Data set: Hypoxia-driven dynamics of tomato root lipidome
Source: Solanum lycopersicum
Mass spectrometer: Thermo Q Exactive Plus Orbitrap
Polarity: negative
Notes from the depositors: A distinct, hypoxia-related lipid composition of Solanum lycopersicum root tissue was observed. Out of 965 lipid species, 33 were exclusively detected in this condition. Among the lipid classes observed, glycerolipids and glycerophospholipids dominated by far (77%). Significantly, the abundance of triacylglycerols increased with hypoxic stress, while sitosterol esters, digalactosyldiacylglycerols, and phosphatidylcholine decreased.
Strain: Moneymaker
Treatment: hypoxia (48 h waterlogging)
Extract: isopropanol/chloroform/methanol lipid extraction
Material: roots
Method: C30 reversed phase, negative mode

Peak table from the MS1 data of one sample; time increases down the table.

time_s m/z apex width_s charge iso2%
117 281.1760 6.6e4 29 - -
117 108.9328 6.3e4 62 - -
117 100.9649 5.3e4 56 - -
117 132.9716 5.3e4 77 - -
119 151.9879 1.4e5 216 - -
119 116.9315 8.9e4 94 - -
119 424.2474 6.7e4 14 - -
121 413.1908 1.2e5 25 - -
124 431.2205 5.9e4 38 - -
125 362.0681 1.5e5 22 - -
127 421.2269 2.2e5 13 1 -
127 193.9307 9.8e4 96 - -
127 507.2729 7.6e4 13 - -
127 295.1375 5.9e4 24 - -
127 441.1565 5.8e4 22 - -
127 341.1429 5.6e4 8 - -
129 373.1691 8.3e4 24 - -
129 296.2314 7.2e4 27 - -
129 393.1380 5.4e4 25 - -
130 130.9277 3.7e5 19 - -
130 144.9162 1.2e5 27 - -
130 538.3154 1.1e5 30 - -
130 112.9803 9.4e4 41 - -
130 450.2629 7.7e4 33 - -
130 341.2335 6.6e4 35 - -
130 112.9978 6.5e4 14 - -
130 423.2755 5.8e4 22 - -
130 389.2702 5.3e4 32 - -
132 251.1482 7.2e4 27 - -
132 102.9364 6.4e4 70 - -
135 305.2158 7.7e4 13 - -
135 351.1850 7.2e4 25 - -
135 540.2577 7.1e4 10 - -
137 526.3151 3.0e5 27 1 -
137 472.2706 2.4e5 30 1 -
137 433.1811 2.2e5 30 1 -
137 295.1845 1.3e5 10 - -
137 441.2532 1.2e5 19 - -
137 452.2787 8.9e4 16 - -
137 116.8861 8.2e4 35 - -
137 158.9813 7.8e4 45 - -
137 438.1353 7.6e4 19 - -
137 497.1794 7.2e4 29 - -
138 116.9237 1.0e5 25 - -
138 294.2157 7.2e4 46 - -
138 347.0957 7.0e4 17 - -
138 132.8726 5.9e4 45 - -
141 144.9780 1.0e5 32 - -
141 555.2846 8.3e4 16 - -
141 359.1537 5.7e4 27 - -
143 250.1448 3.4e5 24 - -
143 438.2627 2.5e5 26 1 -
143 444.2582 1.3e5 26 - -
143 490.2479 9.5e4 26 - -
145 100.9245 4.7e5 19 - -
145 190.9205 1.6e5 169 - -
145 247.1702 6.7e4 19 - -
145 297.2437 6.6e4 38 - -
146 243.1965 7.5e4 40 - -
146 119.9307 5.6e4 33 - -
148 392.0936 7.8e4 21 1 -
151 571.2890 3.1e5 21 1 -
152 100.9447 5.2e4 35 - -
154 418.8764 9.1e4 75 1 -
154 270.2157 5.6e4 35 - -
154 176.9125 5.2e4 24 - -
154 401.0851 5.2e4 17 - -
156 100.9245 5.6e5 75 - -
156 383.1867 3.5e5 29 1 -
156 115.8784 1.7e5 8 - -
156 244.8486 1.2e5 94 - -
156 446.0829 1.1e5 21 - -
156 430.0879 1.1e5 19 1 -
156 116.9237 1.0e5 14 - -
156 444.3528 9.4e4 24 - -
156 187.9259 9.2e4 81 - -
157 101.9400 2.7e5 57 - -
157 115.9154 2.0e5 56 - -
157 144.9163 1.3e5 22 - -
159 269.2124 2.7e5 22 - -
159 115.9159 1.7e5 29 - -
159 303.2002 7.8e4 32 - -
159 330.2651 6.9e4 22 - -
160 116.9238 1.2e5 8 - -
162 299.0957 1.7e5 19 - -
162 301.1599 1.0e5 17 1 -
162 353.2125 9.0e4 17 1 -
162 490.7860 5.9e4 38 - -
164 344.0934 1.9e5 21 - -
164 144.9795 1.0e5 19 - -
164 150.9900 6.9e4 123 - -
164 505.3021 5.6e4 17 - -
165 130.9278 4.2e5 33 - -
165 115.9605 1.4e5 56 - -
165 144.9283 1.3e5 29 - -
165 158.9813 9.3e4 18 - -
165 158.9809 7.3e4 29 - -
167 433.2361 1.6e5 51 1 -
167 115.8790 1.5e5 30 - -
167 116.8861 7.1e4 37 - -
167 116.9309 7.1e4 19 - -
168 443.3493 3.9e5 24 - -
168 483.2730 2.3e5 34 1 -
168 112.9798 8.5e4 6 - -
170 128.9273 2.1e5 147 - -
170 287.9037 1.1e5 75 - -
170 112.9977 7.0e4 22 - -
172 112.9452 1.1e5 32 - -
173 163.0239 2.9e5 38 - -
173 163.8964 2.3e5 22 - -
173 279.0723 1.8e5 32 - -
173 277.8748 1.4e5 22 - -
173 153.8676 1.1e5 14 - -
173 116.0340 1.0e5 100 - -
173 144.8654 9.8e4 57 - -
173 188.1002 9.1e4 13 - -
173 165.8935 8.0e4 21 - -
173 234.8197 7.0e4 8 - -
173 322.7978 6.5e4 19 - -
173 295.8670 6.1e4 14 - -
175 195.8102 5.3e5 6 - -
175 199.8045 3.1e5 6 - -
175 321.8143 2.8e5 8 - -
175 135.8936 2.6e5 16 - -
175 319.8173 2.5e5 6 - -
175 207.8362 1.9e5 6 - -
175 205.8392 1.9e5 6 - -
175 293.8699 1.8e5 22 - -
175 179.8915 1.7e5 22 - -
175 170.8324 1.2e5 11 - -
175 112.9801 1.2e5 13 - -
175 163.8394 1.1e5 8 - -
175 165.8364 1.1e5 6 - -
175 168.8353 9.7e4 10 - -
175 172.8293 9.5e4 10 - -
175 443.8239 9.3e4 6 - -
175 155.8646 9.2e4 11 - -
175 323.8111 8.9e4 6 - -
175 312.7692 8.3e4 11 - -
175 201.8015 7.9e4 6 - -
175 314.7662 7.6e4 11 - -
175 181.8886 7.2e4 29 - -
175 257.8190 6.9e4 10 - -
175 193.8150 6.0e4 10 - -
178 241.9135 8.8e4 24 - -
178 112.9977 8.7e4 21 - -
178 147.0652 6.1e4 45 - -
178 279.8720 5.3e4 30 - -
180 585.3049 1.2e5 22 1 -
183 332.8266 1.1e5 49 - -
183 129.9352 6.3e4 22 - -
184 257.9086 2.1e5 54 - -
184 113.0231 2.0e5 26 - -
184 213.9181 1.2e5 53 - -
184 699.3813 7.2e4 30 - -
186 566.3465 2.2e5 30 - -
188 101.9400 2.9e5 73 - -
188 144.9173 1.1e5 30 - -
188 174.9254 9.5e4 25 - -
188 342.2649 5.6e4 8 - -
188 159.9818 5.6e4 40 - -
189 231.9314 4.8e5 8 - -
189 190.9277 3.8e5 6 - -
189 235.9259 3.4e5 467 - -
189 121.0282 3.3e5 201 - -
189 146.9378 1.5e5 56 - -
189 217.8652 1.3e5 5 - -
189 112.9802 1.1e5 35 - -
189 215.1284 7.1e4 43 - -
191 103.9298 6.7e4 16 - -
192 474.2861 9.5e4 19 - -
192 559.1038 6.6e4 19 - -
192 407.1688 5.9e4 16 - -
192 629.1266 5.2e4 14 - -
194 115.9152 1.7e5 26 - -
194 261.9141 1.6e5 21 - -
194 369.2435 7.2e4 6 - -
194 434.0958 6.3e4 13 - -
194 299.2593 5.4e4 19 - -
196 248.9603 2.2e5 11 - -
196 158.9690 1.0e5 22 - -
197 478.2941 1.5e5 27 1 -
197 159.0408 7.9e4 11 - -
197 116.8862 6.8e4 29 - -
197 116.9690 6.2e4 10 - -
199 115.8791 1.5e5 19 - -
199 257.2123 1.4e5 22 - -
199 158.9813 1.2e5 21 - -
199 421.2177 1.1e5 18 1 -
199 112.9456 1.1e5 22 - -
199 468.3694 5.2e4 29 - -
200 299.2017 4.4e5 19 1 -
200 295.2280 3.6e5 27 - -
200 345.2072 2.2e5 19 - -
200 339.2330 1.9e5 19 1 -
200 558.1016 1.4e5 19 - -
200 428.1296 1.4e5 21 - -
200 158.9676 1.1e5 30 - -
200 158.9099 9.0e4 16 - -
200 567.3501 8.9e4 30 - -
200 158.9803 8.8e4 24 - -
200 597.1888 8.4e4 14 - -
200 432.2965 6.1e4 10 - -
200 489.2778 5.8e4 10 - -
200 267.1967 5.7e4 10 - -
202 572.3841 1.5e5 29 - -
202 497.2886 1.1e5 13 - -
202 442.1302 9.8e4 14 1 -
203 473.2827 3.1e5 19 - -
203 447.1326 1.1e5 19 - -
203 448.1307 9.7e4 18 - -
203 383.2594 5.3e4 24 - -
205 226.9782 2.0e5 57 - -
205 159.0390 8.3e4 41 - -
205 112.9802 8.3e4 30 - -
207 115.9595 1.6e5 48 1 -
207 144.9790 9.9e4 24 - -
208 425.2582 5.3e5 17 1 -
208 144.9283 1.2e5 145 - -
208 143.9357 5.3e4 177 - -
210 484.3317 2.5e5 27 - -
211 277.8748 9.3e4 32 - -
211 296.2312 7.8e4 29 - -
211 112.9977 7.0e4 36 - -
215 219.1840 5.8e4 13 - -
216 469.2841 2.1e5 32 1 -
216 409.2360 1.2e5 75 1 -
216 213.9181 1.1e5 35 - -
216 219.1639 9.9e4 14 - -
216 219.2806 6.9e4 16 - -
216 135.9013 6.7e4 30 - -
218 265.1810 5.5e5 16 1 -
218 148.9379 1.5e5 159 - -
218 115.9605 1.2e5 13 - -
218 524.2993 5.6e4 37 - -
219 287.9037 1.0e5 41 - -
221 513.3102 9.1e4 16 - -
221 371.8859 6.1e4 33 - -
221 299.7764 5.8e4 48 - -
221 183.9336 5.3e4 49 - -
223 115.9154 1.4e5 24 - -
223 214.9088 7.1e4 41 - -
224 241.9134 7.2e4 32 - -
226 197.8073 5.9e5 6 - -
226 195.8102 5.2e5 6 - -
226 199.8044 3.1e5 6 - -
226 319.8172 3.0e5 6 - -
226 207.8362 2.7e5 6 - -
226 205.8391 2.6e5 6 - -
226 257.9086 2.4e5 37 - -
226 321.8141 2.3e5 6 - -
226 163.8964 2.3e5 29 - -
226 293.8699 2.2e5 35 1 35
226 179.8914 2.1e5 33 - -
226 170.8324 1.4e5 10 - -
226 132.8990 1.3e5 52 - -
226 215.8681 1.2e5 10 - -
226 255.8222 1.1e5 6 - -
226 163.8393 1.0e5 8 - -
226 443.8235 9.9e4 17 - -
226 165.8363 9.7e4 8 - -
226 329.8459 9.5e4 6 - -
226 312.7691 9.0e4 6 - -
226 323.8111 8.8e4 8 - -
226 137.8906 8.4e4 54 - -
226 153.8675 8.1e4 10 - -
226 168.8353 7.1e4 18 - -
226 257.8192 7.1e4 6 - -
226 165.8935 6.8e4 33 - -
226 172.8293 6.8e4 19 - -
226 181.8886 6.6e4 22 - -
226 169.8626 6.3e4 8 - -
226 314.7660 6.2e4 10 - -
226 209.8333 6.0e4 8 - -
226 155.8645 5.9e4 11 - -
226 445.8205 5.3e4 19 - -
227 213.9103 1.9e5 43 - -
227 210.9159 1.2e5 41 - -
227 144.9162 9.6e4 24 - -
227 193.9307 8.7e4 11 - -
227 234.8196 7.3e4 37 - -
227 183.8971 6.8e4 62 - -
232 129.9351 5.9e4 41 - -
235 197.8559 1.0e5 45 - -
235 144.9164 9.6e4 30 - -
235 466.1304 7.5e4 29 - -
235 557.3587 6.3e4 27 - -
237 244.8486 1.4e5 40 - -
237 201.8489 6.5e4 40 - -
242 576.0929 5.4e4 16 - -
243 580.3623 6.2e4 32 - -
245 159.0385 1.1e5 11 - -
245 489.2601 1.0e5 8 - -
246 339.2331 2.8e5 13 1 -
246 534.1509 6.7e4 14 - -
246 248.9604 5.8e4 19 - -
248 115.8789 1.5e5 40 - -
248 158.9091 1.2e5 25 - -
248 112.9450 1.2e5 35 - -
250 393.1379 1.1e5 13 - -
250 116.9692 5.7e4 35 - -
251 112.9883 1.4e5 98 - -
251 438.1354 9.7e4 11 - -
251 116.9314 7.8e4 25 - -
253 160.9783 2.4e5 25 - -
253 115.9153 2.0e5 43 - -
253 115.9605 1.7e5 22 - -
253 405.2225 1.4e5 19 1 -
253 112.9800 1.3e5 22 - -
253 293.2124 1.2e5 25 - -
254 130.9278 3.8e5 124 - -
254 404.3020 3.1e5 17 1 -
254 158.9813 1.6e5 27 - -
254 472.2892 1.1e5 13 1 -
254 518.2792 8.3e4 10 - -
254 362.8757 5.4e4 66 - -
256 112.9803 1.5e5 22 - -
256 159.0405 1.1e5 19 - -
256 112.9461 1.1e5 24 - -
256 158.9800 1.1e5 25 - -
256 144.9800 8.7e4 35 - -
256 112.9977 6.9e4 22 - -
256 112.9899 5.7e4 35 - -
258 550.1456 1.2e5 21 1 -
258 158.9833 6.2e4 22 - -
259 113.9876 4.7e5 48 - -
259 323.2230 1.6e5 13 1 -
259 112.9810 1.1e5 8 - -
259 193.9311 6.9e4 11 - -
259 317.2335 6.9e4 21 - -
259 113.0240 6.7e4 14 - -
259 412.1116 5.9e4 19 - -
261 277.2174 4.4e5 21 1 -
261 536.1177 2.1e5 22 1 -
261 158.9676 1.6e5 25 - -
261 115.9156 1.6e5 43 - -
261 158.9690 1.3e5 8 - -
261 406.1457 1.2e5 22 - -
261 420.1459 1.1e5 22 - -
261 383.2596 7.1e4 24 1 -
261 375.1482 7.1e4 19 - -
266 327.1271 1.8e5 22 - -
267 144.8659 9.7e4 40 - -
267 373.1270 5.3e4 19 - -
270 365.2368 1.6e5 32 1 -
270 112.9976 5.3e4 8 - -
275 112.9460 7.1e4 22 - -
277 471.3805 3.8e5 24 1 -
277 737.3973 2.4e5 33 1 -
278 372.1248 2.5e5 20 - -
278 112.9801 8.1e4 14 - -
278 112.9975 5.4e4 11 - -
280 430.3174 1.1e5 13 - -
283 115.9153 1.6e5 46 - -
283 115.9606 1.2e5 12 - -
283 210.9159 1.2e5 58 - -
283 115.8797 1.1e5 16 - -
283 144.9800 7.6e4 15 - -
283 116.9689 5.4e4 14 - -
284 297.2436 1.7e5 30 1 -
290 301.9041 1.1e5 53 - -
290 158.9677 6.0e4 23 - -
292 319.8173 9.9e4 11 - -
292 309.1711 7.2e4 8 - -
292 205.8392 6.6e4 6 - -
292 443.8233 5.9e4 8 - -
294 113.0231 1.8e5 25 - -
294 179.8915 1.0e5 56 - -
294 112.9977 9.9e4 17 - -
294 373.1876 8.1e4 16 - -
295 568.3622 2.3e5 26 1 -
295 418.8763 1.2e5 55 - -
295 144.9783 9.7e4 27 - -
295 111.0075 7.1e4 61 - -
297 158.9666 8.8e4 46 - -
297 299.7765 6.8e4 30 - -
298 244.8486 1.3e5 55 - -
298 146.9302 1.1e5 254 - -
298 490.7861 7.5e4 279 - -
298 415.8815 6.1e4 45 - -
300 417.8759 3.0e5 55 - -
300 398.1402 1.4e5 25 1 -
300 353.1426 1.0e5 19 - -
302 100.9245 4.4e5 11 - -
302 257.9086 2.2e5 53 - -
302 409.2631 1.2e5 11 - -
302 228.8535 8.0e4 72 - -
302 242.9056 5.9e4 19 - -
303 115.8784 1.4e5 27 - -
303 213.9181 1.1e5 48 - -
303 144.8656 9.0e4 36 - -
305 371.8859 6.0e4 27 - -
305 174.9254 5.5e4 24 - -
305 119.9307 5.4e4 58 - -
308 480.3097 3.0e5 12 1 -
309 285.2437 1.9e5 16 1 -
311 127.0388 8.8e4 16 - -
312 214.9088 6.7e4 39 - -
312 115.9263 5.5e4 23 - -
314 100.9245 4.9e5 14 - -
